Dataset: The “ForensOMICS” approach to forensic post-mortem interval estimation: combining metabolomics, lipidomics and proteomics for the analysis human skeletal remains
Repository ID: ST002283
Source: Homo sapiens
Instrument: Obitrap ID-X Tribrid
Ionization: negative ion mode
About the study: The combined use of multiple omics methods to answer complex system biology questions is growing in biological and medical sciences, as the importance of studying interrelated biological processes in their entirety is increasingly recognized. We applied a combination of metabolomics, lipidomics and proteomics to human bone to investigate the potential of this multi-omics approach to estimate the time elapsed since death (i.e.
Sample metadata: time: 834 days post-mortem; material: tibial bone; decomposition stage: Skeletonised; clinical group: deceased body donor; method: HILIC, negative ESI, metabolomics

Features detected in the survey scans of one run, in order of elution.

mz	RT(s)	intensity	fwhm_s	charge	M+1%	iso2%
822.574	591	1.0e5	5	1	42	-
750.575	591	8.1e4	6	1	61	47
804.599	591	6.6e4	5	-	-	-
736.642	591	4.3e4	5	1	64	-
861.703	592	1.2e5	5	1	51	-
768.653	592	6.4e4	5	-	-	-
940.794	592	4.6e4	5	1	50	-
687.490	592	3.8e4	5	-	-	-
664.587	593	5.4e4	6	-	-	-
854.585	593	4.1e4	3	-	-	-
822.648	593	3.9e4	6	-	-	-
842.615	593	2.0e5	5	1	51	-
650.608	593	1.7e5	6	1	49	-
864.613	593	1.7e5	5	1	46	-
696.612	593	1.2e5	5	1	67	-
846.680	593	6.7e4	3	-	-	-
932.602	593	5.2e4	4	1	60	-
786.840	593	4.7e4	11	-	-	-
794.614	593	3.6e4	6	-	-	-
705.613	594	2.0e5	4	1	44	15
767.649	594	1.3e5	6	-	-	-
858.595	594	1.1e5	5	1	48	-
786.596	594	8.4e4	4	1	52	39
1089.760	594	8.3e4	4	1	67	-
724.560	594	7.6e4	5	1	36	-
832.667	594	6.5e4	5	-	-	-
661.765	594	6.5e4	3	-	-	-
671.492	594	6.3e4	2	-	-	-
708.607	594	6.2e4	7	-	-	-
697.799	594	4.8e4	5	-	-	-
679.579	594	4.3e4	4	-	-	-
732.579	594	7.2e4	5	-	-	-
926.582	594	4.6e4	5	-	-	-
620.595	595	1.1e5	4	-	-	-
700.522	595	9.5e4	4	1	45	85
621.598	595	7.4e4	3	-	-	-
747.636	595	5.7e4	6	-	-	-
1011.745	595	5.5e4	5	1	78	-
740.639	595	4.9e4	5	-	-	-
994.569	595	4.9e4	3	-	-	-
778.588	595	3.6e4	12	-	-	-
368.258	595	3.4e4	4	-	-	-
756.462	595	9.5e4	51	-	-	-
914.780	595	6.2e4	3	-	-	-
713.414	595	6.1e4	15	-	-	-
576.513	595	5.8e4	5	1	45	-
798.680	595	3.8e4	8	-	-	-
873.704	596	1.1e5	4	1	55	-
923.708	596	3.7e4	14	-	-	-
536.197	597	3.4e4	45	-	-	-
643.550	598	1.3e5	5	1	39	-
971.612	598	9.9e4	5	-	-	-
733.582	598	8.0e4	61	-	-	-
776.676	598	7.1e4	5	-	-	-
762.557	598	6.1e4	8	-	-	-
856.622	598	6.0e4	4	-	-	-
820.598	598	5.1e4	7	-	-	-
807.589	598	5.1e4	3	-	-	-
914.603	598	5.0e4	90	-	-	-
809.587	598	4.6e4	5	-	-	-
867.677	598	5.5e4	5	-	-	-
824.625	598	5.3e4	8	-	-	-
603.582	598	3.4e4	4	-	-	-
769.654	599	1.7e5	4	1	59	22
808.585	599	1.1e5	5	-	-	-
898.610	599	1.0e5	5	1	66	52
1044.612	599	7.3e4	4	1	53	-
778.773	599	6.9e4	5	-	-	-
857.639	599	5.5e4	6	-	-	-
816.690	599	4.4e4	5	-	-	-
1089.790	599	3.8e4	4	-	-	-
960.579	599	3.8e4	6	-	-	-
1106.582	599	3.6e4	5	1	57	-
976.625	600	1.7e5	5	1	57	20
970.608	600	1.4e5	5	-	-	-
1038.595	600	1.1e5	4	1	47	-
866.673	600	8.0e4	5	-	-	-
930.613	600	7.5e4	12	1	61	-
966.596	600	6.2e4	3	-	-	-
822.753	600	5.5e4	5	-	-	-
938.730	600	5.2e4	5	-	-	-
785.642	600	5.1e4	4	-	-	-
838.643	600	4.9e4	4	-	-	-
773.750	600	4.6e4	5	-	-	-
759.622	600	5.9e4	8	-	-	-
1019.809	600	3.7e4	9	-	-	-
718.635	601	5.5e4	4	-	-	-
993.793	601	4.1e4	14	-	-	-
723.624	602	7.6e4	9	1	49	-
758.641	603	5.8e4	5	-	-	-
746.641	604	1.1e5	6	-	-	-
768.670	604	7.7e4	5	-	-	-
757.675	604	7.6e4	12	1	31	-
868.740	604	5.3e4	8	1	80	-
748.641	604	4.4e4	6	1	51	-
738.659	605	1.7e5	6	1	46	14
728.632	605	1.3e5	5	-	-	-
462.878	605	3.5e4	27	-	-	-
736.604	606	5.2e4	4	1	51	-
555.476	607	5.2e4	5	-	-	-
726.621	607	4.5e4	5	-	-	-
763.607	607	3.6e4	4	-	-	-
746.565	607	6.2e4	3	1	40	84
842.602	607	5.1e4	5	1	65	-
492.897	607	4.8e4	129	-	-	-
824.542	607	4.5e4	14	-	-	-
725.623	607	3.7e4	4	-	-	-
866.654	608	1.3e5	5	-	-	-
751.654	608	1.2e5	5	1	66	-
666.637	608	9.4e4	4	1	35	-
848.618	608	9.1e4	5	1	51	-
770.602	608	6.4e4	5	1	54	33
515.895	608	3.4e4	27	-	-	-
840.638	610	2.0e5	5	1	64	20
811.644	610	7.3e4	4	-	-	-
857.631	610	4.5e4	7	1	58	-
754.654	610	4.1e4	6	1	78	-
850.666	610	1.1e5	6	1	72	51
759.644	610	8.3e4	6	-	-	-
778.617	610	7.2e4	6	1	48	-
664.622	610	5.7e4	5	1	56	-
856.628	610	4.8e4	7	-	-	-
830.613	610	3.9e4	3	-	-	-
816.592	610	3.7e4	3	-	-	-
774.625	611	4.7e4	5	-	-	-
810.641	611	1.1e5	5	-	-	-
719.628	611	9.8e4	5	1	43	-
727.620	611	9.6e4	5	-	-	-
716.537	611	7.1e4	4	1	35	-
775.628	611	4.2e4	5	-	-	-
634.611	612	5.3e4	3	-	-	-
746.596	612	3.4e4	6	-	-	-
887.719	612	6.6e4	5	1	60	-
714.538	612	5.0e4	5	-	-	-
760.652	612	4.9e4	7	1	42	-
816.670	613	4.1e4	3	-	-	-
628.872	613	3.6e4	54	-	-	-
770.686	614	5.4e4	6	-	-	-
771.689	614	4.4e4	4	-	-	-
792.607	614	7.1e4	15	-	-	-
719.566	614	6.1e4	16	-	-	-
683.504	614	3.6e4	17	-	-	-
803.670	615	2.0e5	5	1	41	-
882.755	615	1.3e5	6	1	56	20
913.604	615	9.4e4	69	-	-	-
920.597	615	6.8e4	28	-	-	-
825.691	615	5.6e4	5	1	46	-
900.657	615	5.0e4	4	1	69	-
820.601	615	3.9e4	5	-	-	-
922.654	615	7.1e4	5	-	-	-
683.636	616	2.0e5	5	1	23	-
755.460	616	1.4e5	79	-	-	-
844.632	616	1.1e5	11	1	58	39
877.551	616	8.9e4	18	1	75	-
991.640	616	5.1e4	5	1	52	37
766.577	616	1.2e5	77	1	28	-
866.654	616	9.9e4	5	-	-	-
823.540	616	6.5e4	70	-	-	-
834.654	616	6.4e4	15	-	-	-
421.279	617	3.5e4	25	-	-	-
840.638	618	1.6e5	5	1	66	25
772.659	618	9.2e4	7	-	-	-
782.685	619	1.0e5	6	1	57	-
767.608	619	8.2e4	5	1	62	-
659.633	619	6.0e4	11	1	62	-
604.544	619	5.5e4	4	1	54	-
830.610	619	4.7e4	5	1	53	-
377.243	619	3.4e4	26	-	-	-
789.607	620	6.6e4	7	1	65	-
633.617	620	6.2e4	8	1	43	-
817.726	621	5.9e4	8	1	60	-
912.679	621	3.5e4	24	-	-	-
837.716	622	5.4e4	5	1	69	-
752.675	622	5.1e4	5	-	-	-
791.711	622	1.0e5	6	1	57	-
737.640	623	7.7e4	5	1	62	-
754.654	623	6.0e4	5	1	52	-
744.625	623	4.5e4	5	-	-	-
685.645	623	3.4e4	6	-	-	-
743.650	623	7.5e4	5	1	43	-
713.648	623	4.9e4	3	-	-	-
702.615	624	8.9e4	5	1	44	31
731.596	624	7.6e4	5	1	54	-
794.646	624	7.2e4	5	1	26	-
871.647	624	5.6e4	4	-	-	-
962.631	624	3.7e4	26	-	-	-
886.626	624	6.1e4	5	1	50	-
714.618	624	4.3e4	4	-	-	-
710.663	625	1.9e5	5	1	52	-
892.643	625	1.0e5	4	1	48	-
724.644	625	7.2e4	5	1	56	-
814.628	626	5.7e4	4	1	58	51
795.681	626	5.6e4	5	1	70	-
760.611	626	1.5e5	6	1	59	-
692.618	626	1.0e5	4	1	40	-
707.611	626	9.5e4	5	1	48	19
1192.841	626	9.3e4	4	1	97	31
820.579	626	8.8e4	5	1	35	-
1044.699	626	7.5e4	11	-	-	-
863.733	626	4.1e4	10	-	-	-
915.604	626	3.4e4	34	-	-	-
788.641	627	1.6e5	6	1	55	-
824.591	627	1.5e5	5	-	-	-
728.554	627	1.4e5	6	1	45	95
830.607	627	1.3e5	5	1	51	-
752.591	627	1.1e5	5	-	-	-
860.698	627	8.6e4	4	1	65	-
738.658	627	5.5e4	3	1	48	-
754.589	627	4.7e4	6	-	-	-
604.544	627	4.5e4	6	-	-	-
812.618	627	4.4e4	5	-	-	-
883.598	627	4.0e4	85	1	72	-
778.593	627	3.6e4	7	-	-	-
846.643	627	3.4e4	6	-	-	-
648.625	627	1.6e5	5	1	44	-
731.555	628	6.4e4	6	-	-	-
689.489	628	6.0e4	6	-	-	-
699.835	628	5.9e4	6	-	-	-
942.810	628	5.6e4	4	-	-	-
802.658	628	5.2e4	5	1	52	-
874.710	628	5.0e4	5	1	52	-
783.706	628	5.0e4	5	-	-	-
859.721	628	1.8e5	5	1	44	-
753.591	628	6.2e4	6	-	-	-
757.461	628	4.8e4	62	-	-	-
797.685	628	4.7e4	4	1	61	-
527.288	629	3.9e4	10	-	-	-
936.672	630	6.3e4	4	1	46	-
797.506	630	6.0e4	69	-	-	-
914.673	631	3.7e4	4	-	-	-
817.685	631	9.2e4	5	1	62	-
896.771	632	1.2e5	7	-	-	-
796.701	633	4.1e4	5	1	45	-
897.775	634	9.0e4	8	1	31	-
766.690	636	8.6e4	6	1	51	18
777.590	636	4.6e4	11	-	-	-
701.621	637	5.7e4	4	-	-	-
894.687	637	4.4e4	6	1	82	-
868.670	637	1.5e5	5	1	65	24
764.637	637	9.4e4	5	-	-	-
810.625	637	7.1e4	5	1	66	-
858.641	637	4.3e4	4	-	-	-
713.639	638	1.9e5	5	1	57	14
808.663	639	7.3e4	5	1	55	-
757.665	639	1.3e5	5	1	40	-
765.640	639	4.5e4	5	-	-	-
756.545	640	1.2e5	44	-	-	-
787.675	640	5.0e4	5	-	-	-
912.603	640	1.3e5	102	-	-	-
972.659	640	9.7e4	47	-	-	-
728.631	640	7.5e4	6	1	54	-
838.672	640	5.5e4	5	1	64	-
738.659	641	1.2e5	5	1	46	-
800.675	641	7.9e4	5	1	51	-
725.639	642	1.2e5	10	1	42	-
776.636	642	5.1e4	5	1	47	-
356.922	642	4.0e4	21	-	-	-
814.710	644	5.9e4	6	1	68	-
804.683	644	4.2e4	5	-	-	-
895.691	645	3.5e4	3	-	-	-
894.687	645	3.5e4	5	-	-	-
861.690	647	7.0e4	6	1	63	-
868.671	647	1.0e5	5	1	76	26
710.662	647	9.8e4	16	1	50	-
912.682	647	7.0e4	9	1	52	-
810.716	648	3.8e4	5	1	44	-
826.691	649	4.6e4	6	1	62	-
788.688	650	1.1e5	5	1	55	46
919.597	650	8.1e4	81	-	-	-
921.597	650	3.8e4	22	-	-	-
798.716	651	1.3e5	5	1	48	13
888.731	651	6.3e4	5	-	-	-
780.706	651	5.3e4	4	-	-	-
913.745	651	5.0e4	9	-	-	-
757.545	651	4.6e4	40	-	-	-
867.589	651	4.3e4	51	-	-	-
798.508	651	4.1e4	35	-	-	-
782.686	651	3.7e4	7	-	-	-
687.664	651	1.1e5	8	1	67	-
781.683	651	4.2e4	4	-	-	-
902.574	652	4.3e4	39	-	-	-
887.728	652	9.0e4	5	-	-	-
700.635	652	5.4e4	10	-	-	-
870.716	652	4.6e4	8	1	68	-
914.747	652	4.1e4	6	-	-	-
955.715	652	3.9e4	5	-	-	-
713.679	652	3.6e4	10	1	62	-
727.656	652	3.5e4	13	-	-	-
855.718	652	3.5e4	5	-	-	-
754.690	653	1.5e5	5	1	64	15
744.662	653	1.1e5	6	1	47	35
661.648	653	7.1e4	6	1	69	-
701.641	653	4.5e4	8	-	-	-
891.762	654	1.5e5	9	1	59	22
846.760	654	1.7e5	9	1	34	-
740.674	654	4.5e4	3	1	64	-
730.645	654	4.2e4	5	1	34	-
738.694	654	4.1e4	4	-	-	-
801.693	654	3.7e4	4	-	-	-
852.689	655	6.8e4	5	1	48	-
752.675	655	4.4e4	6	1	55	-
680.654	655	3.7e4	5	-	-	-
801.658	657	1.5e5	7	1	54	20
1146.022	657	5.2e4	5	1	73	-
742.647	657	3.4e4	5	1	69	-
739.655	657	1.0e5	5	1	41	-
871.772	658	3.9e4	6	-	-	-
833.563	658	7.0e4	61	-	-	-
818.698	658	4.0e4	6	-	-	-
790.652	658	3.6e4	5	-	-	-
782.571	659	3.8e4	36	-	-	-
828.726	659	5.0e4	5	1	80	-
866.590	661	9.6e4	93	-	-	-
842.606	662	5.5e4	5	1	51	-
855.558	662	5.2e4	84	-	-	-
710.665	663	5.9e4	6	1	38	-
802.703	665	1.1e5	11	1	67	41
785.697	665	4.7e4	8	1	63	37
794.722	665	1.0e5	5	1	58	23
812.732	666	1.5e5	5	1	43	18
896.701	666	4.7e4	4	1	62	-
865.586	666	1.3e5	113	-	-	-
873.825	666	6.2e4	5	1	48	-
724.680	667	2.0e5	5	1	47	12
842.742	667	1.1e5	5	1	66	26
768.706	668	1.9e5	6	1	53	20
758.677	668	1.2e5	5	1	60	40
714.651	668	1.2e5	5	1	48	38
832.714	668	9.7e4	5	1	52	43
798.716	669	5.7e4	6	1	79	-
766.690	669	4.4e4	6	-	-	-
788.689	670	5.2e4	6	1	57	-
756.662	670	4.1e4	6	1	68	-
712.836	671	8.5e4	165	-	-	-
767.694	671	3.4e4	3	-	-	-
736.681	673	4.6e4	6	-	-	-
783.638	674	3.8e4	5	1	61	-
845.696	675	1.5e5	6	1	68	16
896.695	675	1.0e5	5	1	69	27
706.818	675	5.4e4	139	-	-	-
759.613	675	4.9e4	34	-	-	-
560.884	675	4.1e4	64	-	-	-
896.581	675	4.1e4	11	-	-	-
954.649	676	1.8e5	86	1	81	-
997.684	676	5.0e4	15	-	-	-
856.560	676	3.9e4	101	-	-	-
755.686	676	5.4e4	3	-	-	-
772.693	676	5.2e4	11	1	54	-
957.646	676	4.6e4	25	1	54	-
728.667	677	1.9e5	5	1	57	38
820.735	677	3.6e4	5	1	46	-
919.793	678	3.6e4	7	1	58	-
826.748	679	1.7e5	5	1	61	25
824.618	679	4.9e4	58	-	-	-
816.719	680	1.5e5	5	1	50	48
854.721	680	1.2e5	6	1	46	21
887.840	680	1.2e5	7	1	71	23
873.788	680	6.7e4	6	1	59	-
844.692	680	5.1e4	8	-	-	-
862.703	680	4.9e4	6	1	58	-
872.731	680	7.3e4	5	1	58	32
893.778	680	3.9e4	4	1	58	-
847.771	681	6.0e4	5	1	54	-
715.695	681	1.4e5	8	1	55	-
782.722	683	9.1e4	5	1	43	-
791.632	683	8.7e4	5	1	45	39
944.621	683	5.9e4	73	-	-	-
741.711	683	5.4e4	9	1	57	-
812.732	683	5.8e4	4	-	-	-
813.730	684	5.0e4	6	-	-	-
750.695	687	7.2e4	5	1	47	-
689.679	687	5.2e4	7	-	-	-
740.667	688	4.2e4	5	1	63	-
799.592	690	6.6e4	80	-	-	-
895.579	691	4.5e4	78	-	-	-
857.557	691	3.8e4	39	-	-	-
502.857	691	3.6e4	9	-	-	-
832.658	691	3.6e4	10	-	-	-
822.611	692	1.4e5	77	1	76	-
791.605	692	1.2e5	25	-	-	-
917.675	692	3.5e4	5	-	-	-
411.268	693	5.6e4	116	-	-	-
822.751	693	4.6e4	4	1	54	-
901.856	694	7.2e4	7	1	68	31
1045.701	696	5.0e4	70	-	-	-
796.737	696	8.8e4	5	1	64	-
742.683	696	5.0e4	6	1	65	75
956.647	698	8.8e4	104	-	-	-
786.708	698	7.2e4	5	1	50	30
752.711	698	9.2e4	5	1	51	-
876.612	698	3.6e4	24	-	-	-
998.686	699	4.6e4	48	1	61	-
836.768	700	5.7e4	6	-	-	-
792.743	701	5.4e4	5	1	51	-
827.744	701	4.4e4	5	-	-	-
782.713	701	3.6e4	6	-	-	-
826.741	701	4.5e4	8	-	-	-
764.711	702	3.4e4	5	1	46	-
1029.809	702	4.9e4	5	1	77	38
947.648	704	3.8e4	13	-	-	-
